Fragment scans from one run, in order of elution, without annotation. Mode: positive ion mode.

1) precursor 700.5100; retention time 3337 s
310.2798 -- 15
311.3652 -- 14
335.3515 -- 166
336.3308 -- 246
337.3625 -- 168
362.3859 -- 22
363.7174 -- 19
364.3492 -- 758
365.3471 -- 999
366.3346 -- 547
390.3315 -- 87
391.3737 -- 98
392.3567 -- 69
559.7216 -- 28
681.7164 -- 109
682.6821 -- 349

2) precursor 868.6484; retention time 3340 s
184.0840 -- 822
227.2746 -- 102
291.1445 -- 112
307.1796 -- 53
517.0092 -- 52
530.4480 -- 72
532.6010 -- 69
582.6606 -- 54
588.8108 -- 129
599.7145 -- 55
605.5648 -- 95
607.8649 -- 51
613.6722 -- 56
627.8501 -- 86
646.6624 -- 51
655.7355 -- 122
679.9962 -- 51
682.7570 -- 86
683.7329 -- 963
685.7042 -- 55
699.9114 -- 67
705.1794 -- 59
730.6283 -- 65
743.8649 -- 52
747.6342 -- 155
781.4830 -- 57
792.5845 -- 79
808.5969 -- 67
810.1910 -- 182
810.9199 -- 999
819.6700 -- 138
833.1876 -- 76
836.0259 -- 75
836.9210 -- 298
850.8517 -- 608
851.7421 -- 184

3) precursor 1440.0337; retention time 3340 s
94.0139 -- 48
101.9697 -- 48
147.0164 -- 45
166.8410 -- 49
184.0725 -- 999
185.0764 -- 157
186.0756 -- 67
229.7787 -- 59
266.2471 -- 49
601.5013 -- 118
642.1646 -- 47
652.6947 -- 49
756.9631 -- 49
786.0778 -- 48
798.8738 -- 45
823.4922 -- 53
1297.6272 -- 103

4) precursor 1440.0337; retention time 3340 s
335.3426 -- 26
339.3953 -- 21
364.2897 -- 104
557.6708 -- 30
601.6353 -- 999
602.7285 -- 15
680.5771 -- 11
693.6917 -- 20
698.5869 -- 297
718.8979 -- 69
719.8231 -- 106
720.7623 -- 133
721.7336 -- 108
732.7893 -- 10
733.7549 -- 27
734.7192 -- 27
741.6245 -- 78
742.6633 -- 762
743.5993 -- 18
746.8727 -- 12
903.7283 -- 13
964.9286 -- 96
1299.2280 -- 11
1380.3167 -- 14

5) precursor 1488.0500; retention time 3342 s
364.3032 -- 153
476.4310 -- 26
602.7054 -- 45
603.4819 -- 26
605.7486 -- 246
698.5447 -- 528
699.5043 -- 68
704.7280 -- 130
716.6843 -- 781
717.6571 -- 46
718.7943 -- 117
719.7496 -- 109
720.7595 -- 50
730.7103 -- 137
742.8038 -- 137
743.8937 -- 65
744.7988 -- 50
745.6796 -- 26
746.7976 -- 147
758.7445 -- 41
768.7596 -- 130
769.8041 -- 202
770.8997 -- 48
772.7937 -- 999
784.6554 -- 161
786.7698 -- 110
790.8105 -- 53
798.8081 -- 41
899.6016 -- 39
952.8441 -- 28
955.8722 -- 50
967.8701 -- 32
1012.1425 -- 47
1013.0466 -- 172
1428.2223 -- 26
1429.2560 -- 120

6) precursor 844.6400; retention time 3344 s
184.0471 -- 438
184.7841 -- 27
262.0630 -- 16
464.5019 -- 24
505.5412 -- 14
506.4191 -- 16
533.8414 -- 14
561.6310 -- 18
589.7300 -- 33
603.7507 -- 26
655.5828 -- 10
657.6818 -- 100
658.6923 -- 132
659.7030 -- 999
660.5035 -- 20
758.8567 -- 15
759.7344 -- 45
784.7358 -- 25
785.7450 -- 50
786.6923 -- 63
826.7480 -- 338
827.8876 -- 15

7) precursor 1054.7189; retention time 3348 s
550.6670 -- 222
568.6815 -- 999
569.5487 -- 24
730.2949 -- 77
730.8960 -- 166
892.7175 -- 375
893.5914 -- 20
952.8256 -- 11
1023.0035 -- 17
1036.9788 -- 38

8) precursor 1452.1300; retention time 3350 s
716.6785 -- 80
717.8331 -- 135
718.7002 -- 999
719.6257 -- 42
720.6893 -- 16
731.8883 -- 24
732.7644 -- 119
733.8298 -- 35
734.6880 -- 701
735.6664 -- 100
736.6222 -- 33
748.6814 -- 135
749.7921 -- 14
858.7300 -- 11
901.8461 -- 33
902.8735 -- 11
917.7058 -- 94
918.8136 -- 12
1392.2900 -- 10
1393.2485 -- 47

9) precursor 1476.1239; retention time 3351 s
692.7392 -- 60
716.7170 -- 124
717.7169 -- 94
718.7236 -- 999
719.8165 -- 22
731.7643 -- 71
732.6981 -- 179
733.7611 -- 44
734.7197 -- 765
735.8785 -- 28
740.7319 -- 16
741.8477 -- 27
742.7148 -- 845
743.6972 -- 66
744.7158 -- 263
745.7590 -- 66
748.7928 -- 102
756.7584 -- 137
757.8842 -- 68
758.7104 -- 741
759.7113 -- 134
760.6763 -- 66
772.8086 -- 140
773.7810 -- 32
784.7877 -- 65
843.9254 -- 17
882.7291 -- 16
901.9126 -- 19
917.8750 -- 70
923.9507 -- 16
925.5974 -- 40
927.9000 -- 146
928.9694 -- 38
941.7688 -- 114
942.7938 -- 13
1417.2455 -- 124

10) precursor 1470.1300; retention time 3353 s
734.7593 -- 903
735.7200 -- 999
736.6944 -- 215
737.4663 -- 11
748.7455 -- 121
749.7218 -- 157
750.7159 -- 34
820.8091 -- 15
917.8611 -- 45
918.8270 -- 64
919.8351 -- 17
1410.2352 -- 44
1411.2876 -- 21

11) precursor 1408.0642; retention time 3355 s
690.7318 -- 110
716.7206 -- 44
717.8113 -- 28
734.7771 -- 999
735.4880 -- 40
736.7659 -- 43
810.8154 -- 114
857.7112 -- 34
955.0096 -- 23
1116.9010 -- 81
1348.0321 -- 48
1364.2317 -- 29

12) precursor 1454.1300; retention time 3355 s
718.6814 -- 806
719.6917 -- 999
720.6882 -- 374
732.7129 -- 112
733.7476 -- 109
734.6868 -- 531
735.6810 -- 637
736.6575 -- 211
737.6813 -- 17
748.7021 -- 113
749.6569 -- 147
750.7883 -- 38
804.9171 -- 17
820.8854 -- 18
901.8274 -- 29
902.7723 -- 28
903.8165 -- 12
917.7742 -- 65
918.7483 -- 102
919.7609 -- 36
1394.2223 -- 47
1395.4092 -- 29

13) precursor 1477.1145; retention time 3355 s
718.7565 -- 57
719.8016 -- 50
720.6613 -- 12
732.9247 -- 18
734.6986 -- 639
735.7266 -- 186
736.7494 -- 51
742.6848 -- 137
743.7577 -- 196
744.7425 -- 999
745.7252 -- 25
746.6475 -- 13
748.7356 -- 114
749.7258 -- 28
756.8503 -- 18
757.8513 -- 24
758.7370 -- 124
759.7758 -- 35
760.7549 -- 24
819.8364 -- 12
858.7845 -- 12
917.7701 -- 91
918.8542 -- 20
927.8984 -- 24
1418.6587 -- 27
1419.4008 -- 39

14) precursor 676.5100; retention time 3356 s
311.3008 -- 147
312.3068 -- 233
313.2865 -- 130
336.3754 -- 22
337.2897 -- 33
338.3849 -- 19
364.3276 -- 647
365.3172 -- 999
366.2955 -- 647
366.8997 -- 39
390.3198 -- 25
391.3379 -- 42
392.3503 -- 22
535.5933 -- 20
657.5532 -- 32
658.6176 -- 330
659.5800 -- 13

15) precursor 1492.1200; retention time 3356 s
574.6511 -- 16
697.6862 -- 16
698.6230 -- 11
718.7182 -- 57
719.7012 -- 73
720.8098 -- 17
732.7010 -- 26
733.8538 -- 37
734.6984 -- 859
735.8417 -- 25
748.6735 -- 154
749.7151 -- 17
756.7673 -- 72
757.6903 -- 124
758.6881 -- 999
759.6276 -- 37
772.6807 -- 197
773.6826 -- 51
774.6436 -- 15
786.8365 -- 12
843.7756 -- 11
858.7751 -- 14
917.7899 -- 45
941.7036 -- 67
942.8037 -- 12
943.9144 -- 11
1433.2241 -- 82

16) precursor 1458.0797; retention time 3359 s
575.6241 -- 82
601.4076 -- 28
692.6594 -- 27
704.9168 -- 33
716.8020 -- 280
717.5870 -- 41
718.9255 -- 40
719.7899 -- 145
720.9608 -- 75
721.8074 -- 175
722.8464 -- 25
723.9130 -- 111
734.0815 -- 63
734.7504 -- 999
735.6990 -- 50
736.7089 -- 166
738.5992 -- 13
739.8008 -- 22
742.6890 -- 556
750.6415 -- 25
756.7603 -- 47
759.7218 -- 11
760.8038 -- 27
766.6740 -- 32
783.0109 -- 57
784.7654 -- 181
801.8009 -- 27
859.7108 -- 35
866.8469 -- 27
904.8583 -- 29
906.9386 -- 29
925.9812 -- 11
1397.5577 -- 32
1398.9078 -- 43
1399.6078 -- 42

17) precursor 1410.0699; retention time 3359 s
308.0236 -- 232
309.2867 -- 42
598.7394 -- 28
692.7307 -- 345
693.8660 -- 29
706.7209 -- 188
717.6139 -- 43
718.9076 -- 624
720.0232 -- 26
732.7317 -- 206
734.6138 -- 175
735.7633 -- 629
736.8188 -- 398
737.6251 -- 18
746.9450 -- 21
773.3810 -- 53
834.5253 -- 82
858.7168 -- 462
859.7650 -- 999
860.7905 -- 80
875.7495 -- 71
901.7493 -- 48
1001.0811 -- 17
1104.6809 -- 76
1177.4296 -- 111
1328.2323 -- 86
1349.1536 -- 25
1351.1700 -- 59
1392.0624 -- 81

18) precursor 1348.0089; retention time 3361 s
311.2715 -- 100
364.2566 -- 284
365.0335 -- 13
533.5098 -- 121
656.6559 -- 44
673.1462 -- 19
674.5413 -- 999
675.2620 -- 21
810.6661 -- 19
896.8259 -- 251
897.6466 -- 11
1207.2122 -- 26

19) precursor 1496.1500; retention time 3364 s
734.7094 -- 822
735.6997 -- 924
736.6747 -- 177
737.3047 -- 10
748.7311 -- 122
749.7335 -- 131
750.7168 -- 25
760.7261 -- 841
761.7028 -- 999
762.6769 -- 225
774.7242 -- 108
775.7262 -- 147
776.8216 -- 36
820.8125 -- 14
845.9176 -- 12
846.8669 -- 11
885.7582 -- 11
917.7913 -- 45
918.7791 -- 63
919.7388 -- 18
943.8242 -- 38
944.7975 -- 70
945.7704 -- 15
1436.2758 -- 83
1437.3099 -- 55

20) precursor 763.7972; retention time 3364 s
104.1066 -- 13
120.9655 -- 22
124.9996 -- 33
127.0038 -- 12
146.9811 -- 50
164.0076 -- 41
184.0726 -- 999
185.0763 -- 377
186.0770 -- 394
187.0804 -- 81
188.0813 -- 11
601.5154 -- 33
623.4977 -- 37
705.4815 -- 15

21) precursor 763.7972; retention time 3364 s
184.0909 -- 707
185.0802 -- 331
186.0652 -- 303
187.0249 -- 91
227.1938 -- 12
482.4685 -- 11
506.4301 -- 10
526.5751 -- 11
559.6826 -- 26
577.9067 -- 26
578.8738 -- 22
579.6526 -- 241
580.5099 -- 14
581.7369 -- 26
601.9861 -- 11
623.6177 -- 999
624.5364 -- 40
641.6359 -- 21
705.6199 -- 744
706.4569 -- 30
707.2704 -- 11
721.6036 -- 342
722.6709 -- 28
736.3856 -- 11
746.9197 -- 16
747.7499 -- 13
756.6091 -- 12

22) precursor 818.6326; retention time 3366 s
184.1475 -- 93
631.7307 -- 104
632.7288 -- 150
633.8038 -- 999
634.6953 -- 14
677.7191 -- 24
760.7645 -- 143
800.8240 -- 68

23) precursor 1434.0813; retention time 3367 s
517.3317 -- 22
716.7825 -- 125
717.7512 -- 24
718.6725 -- 292
730.7568 -- 27
732.6075 -- 33
734.8552 -- 59
735.8107 -- 36
742.1729 -- 52
760.6769 -- 999
761.6071 -- 19
899.9600 -- 17

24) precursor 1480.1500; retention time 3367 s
718.7336 -- 984
719.7164 -- 999
720.7198 -- 277
732.6986 -- 93
733.7487 -- 115
734.7146 -- 167
735.7123 -- 126
736.6660 -- 35
743.7656 -- 18
744.7502 -- 192
745.7511 -- 220
746.7951 -- 132
748.6994 -- 29
749.7942 -- 31
760.7051 -- 634
761.7373 -- 713
762.7078 -- 230
774.7642 -- 129
775.7600 -- 139
776.8481 -- 29
804.0088 -- 12
846.8627 -- 20
885.9086 -- 10
901.6307 -- 15
902.8293 -- 51
917.8813 -- 17
918.8965 -- 28
943.7837 -- 63
944.8163 -- 92
945.8800 -- 28
1420.3748 -- 95
1421.3785 -- 54

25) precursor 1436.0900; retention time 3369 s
308.1378 -- 41
523.4532 -- 11
676.5404 -- 27
718.7013 -- 999
719.5149 -- 16
732.8701 -- 113
760.7808 -- 112
761.7706 -- 123
762.8669 -- 66
842.7697 -- 26
858.4075 -- 50
859.9260 -- 78
884.8710 -- 222
885.7944 -- 48
901.8002 -- 85
1308.9830 -- 35
1324.1390 -- 43
1377.3523 -- 17

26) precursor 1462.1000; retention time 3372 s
308.2533 -- 96
502.4073 -- 20
704.9213 -- 32
716.6791 -- 34
717.7335 -- 22
718.7798 -- 481
719.8950 -- 49
720.7878 -- 29
732.9388 -- 54
736.7280 -- 11
742.7661 -- 48
744.6248 -- 521
746.0916 -- 46
746.8101 -- 11
747.6724 -- 27
758.0266 -- 18
758.8008 -- 113
760.7677 -- 125
761.7803 -- 212
762.7906 -- 282
772.9937 -- 13
847.9364 -- 15
884.7649 -- 999
885.8572 -- 864
886.8009 -- 13
901.9509 -- 69
927.8843 -- 101
929.0270 -- 19
1196.9880 -- 23
1403.4944 -- 30

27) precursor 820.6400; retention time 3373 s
184.0976 -- 170
185.1554 -- 18
199.2150 -- 18
255.3073 -- 49
261.1882 -- 19
262.1793 -- 23
283.3511 -- 20
312.3323 -- 45
398.6590 -- 30
517.5142 -- 28
530.8689 -- 26
538.6001 -- 27
552.4513 -- 23
556.7180 -- 26
562.6095 -- 19
563.8500 -- 25
564.4668 -- 26
580.4537 -- 23
609.8210 -- 91
632.8993 -- 34
633.7772 -- 102
634.7075 -- 91
635.7817 -- 469
637.6943 -- 303
662.5677 -- 20
718.4597 -- 28
722.8829 -- 75
734.8090 -- 76
735.8850 -- 56
761.6323 -- 999
762.7675 -- 225
782.9783 -- 46
783.7273 -- 42
784.8947 -- 19
802.8053 -- 285
803.7606 -- 36

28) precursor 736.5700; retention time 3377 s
124.9994 -- 27
184.0727 -- 999
185.0763 -- 249
186.0771 -- 102

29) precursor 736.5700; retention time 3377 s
184.1034 -- 999
185.0440 -- 331
186.0392 -- 164

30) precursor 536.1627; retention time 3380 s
149.0445 -- 442
167.0549 -- 191
221.0837 -- 97
223.0628 -- 102
225.0422 -- 31
239.0942 -- 69
281.0503 -- 493
283.0290 -- 12
297.0822 -- 16
299.0608 -- 999
326.9645 -- 21
341.0166 -- 61
344.9755 -- 200
355.0691 -- 21
359.0276 -- 171
415.0353 -- 438
503.1058 -- 29

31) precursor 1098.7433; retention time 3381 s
576.6199 -- 14
594.7778 -- 131
611.7253 -- 11
612.7177 -- 999
613.7243 -- 17
774.5991 -- 213
936.7368 -- 397
1080.9297 -- 69

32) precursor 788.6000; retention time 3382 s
184.1027 -- 999
185.1331 -- 356
186.1245 -- 220
479.5554 -- 17
505.3222 -- 33
522.5588 -- 53
524.4498 -- 81
603.7770 -- 220

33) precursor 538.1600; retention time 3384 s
149.0444 -- 725
150.0431 -- 94
151.0411 -- 207
167.0548 -- 323
168.0542 -- 39
169.0512 -- 90
184.0731 -- 28
221.0837 -- 101
222.0843 -- 34
223.0637 -- 116
225.0492 -- 51
227.0382 -- 29
239.0938 -- 82
240.0948 -- 31
241.0908 -- 40
281.0501 -- 428
282.0500 -- 171
283.0472 -- 470
299.0607 -- 881
300.0613 -- 409
301.0579 -- 999
328.9609 -- 25
341.0138 -- 32
343.0157 -- 76
344.9745 -- 138
345.9761 -- 81
346.9729 -- 320
357.0669 -- 36
359.0271 -- 75
360.0258 -- 46
361.0247 -- 207
415.0341 -- 99
416.0363 -- 100
417.0332 -- 684
505.1042 -- 43
520.5023 -- 34

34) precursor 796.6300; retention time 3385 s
184.0733 -- 999
185.0736 -- 256
186.0917 -- 151
285.3223 -- 13
613.7267 -- 12
651.9229 -- 15
654.6296 -- 20
778.7743 -- 36

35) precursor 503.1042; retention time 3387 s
91.0570 -- 14
92.0336 -- 11
95.0853 -- 18
106.8964 -- 12
115.8401 -- 11
145.1005 -- 12
149.0445 -- 999
158.9993 -- 11
165.9605 -- 14
167.0550 -- 447
184.0720 -- 14
221.0838 -- 141
224.0372 -- 11
225.0416 -- 30
239.0941 -- 94
242.8681 -- 14
244.8258 -- 12
264.2683 -- 52
280.2619 -- 24
281.0506 -- 339
283.0286 -- 34
284.9872 -- 11
293.0022 -- 12
299.0609 -- 850
324.9868 -- 17
326.9645 -- 54
327.9995 -- 10
341.0160 -- 47
342.9962 -- 14
344.9755 -- 493
359.0277 -- 122
415.0368 -- 53

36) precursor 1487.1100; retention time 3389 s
308.1241 -- 38
478.4689 -- 29
718.6665 -- 124
719.9623 -- 31
744.8626 -- 126
745.8751 -- 19
758.8484 -- 20
760.7928 -- 44
761.5435 -- 20
762.7992 -- 123
763.9591 -- 46
768.8489 -- 78
769.8840 -- 28
770.7536 -- 18
786.7603 -- 238
787.6713 -- 303
812.8414 -- 107
813.7008 -- 32
884.7380 -- 632
886.3217 -- 41
910.8455 -- 999
911.7100 -- 28
1282.1670 -- 27
1426.2501 -- 72
1468.1797 -- 69
1469.3871 -- 26

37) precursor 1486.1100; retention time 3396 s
577.4142 -- 30
716.6454 -- 87
718.7666 -- 31
737.8582 -- 14
758.9629 -- 58
760.4847 -- 80
761.7522 -- 190
762.7652 -- 80
764.8296 -- 33
768.8856 -- 34
785.8497 -- 194
786.8086 -- 999
787.6002 -- 44
984.8943 -- 28
1468.1132 -- 37

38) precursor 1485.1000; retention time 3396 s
308.2417 -- 30
551.6918 -- 53
552.6892 -- 78
555.6426 -- 55
576.6119 -- 92
627.7695 -- 109
628.4287 -- 35
693.0411 -- 76
720.6201 -- 35
724.5476 -- 14
734.8436 -- 165
751.2548 -- 92
760.7922 -- 682
761.6819 -- 999
764.6586 -- 124
767.8257 -- 208
768.6868 -- 92
777.9348 -- 76
781.9639 -- 70
782.8798 -- 49
783.8739 -- 38
785.6515 -- 103
787.7028 -- 67
808.8751 -- 71
809.9702 -- 27
900.7577 -- 41
1425.9187 -- 112
1485.0859 -- 161

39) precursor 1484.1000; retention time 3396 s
551.6279 -- 35
575.9073 -- 109
599.6674 -- 20
600.6348 -- 32
625.7573 -- 27
627.6461 -- 115
629.6838 -- 43
692.7551 -- 36
720.8040 -- 20
723.1803 -- 53
725.8422 -- 20
734.9002 -- 38
735.8400 -- 49
742.7341 -- 16
748.9763 -- 55
749.7975 -- 70
752.6410 -- 18
760.6467 -- 999
761.7089 -- 69
768.7395 -- 197
770.3188 -- 42
782.7258 -- 90
783.7859 -- 86
784.7405 -- 199
786.9093 -- 66
810.1703 -- 113
810.7974 -- 34
897.9429 -- 19
925.9474 -- 53
1343.3942 -- 51
1367.3964 -- 24
1423.0002 -- 97

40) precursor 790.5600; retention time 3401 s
184.0894 -- 272
185.0368 -- 111
186.0597 -- 110
186.9543 -- 20
604.7812 -- 18
605.6954 -- 999
606.4698 -- 30
649.6498 -- 19
747.6532 -- 24

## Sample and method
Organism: Homo sapiens
Instrument: LTQ Orbitrap Velos
Study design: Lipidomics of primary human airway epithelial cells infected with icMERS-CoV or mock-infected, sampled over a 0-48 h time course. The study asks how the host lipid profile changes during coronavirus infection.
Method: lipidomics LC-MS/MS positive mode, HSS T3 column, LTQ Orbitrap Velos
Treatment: icMERS-CoV infection
Time: 24 h
Material: primary human airway epithelial cells
Dataset: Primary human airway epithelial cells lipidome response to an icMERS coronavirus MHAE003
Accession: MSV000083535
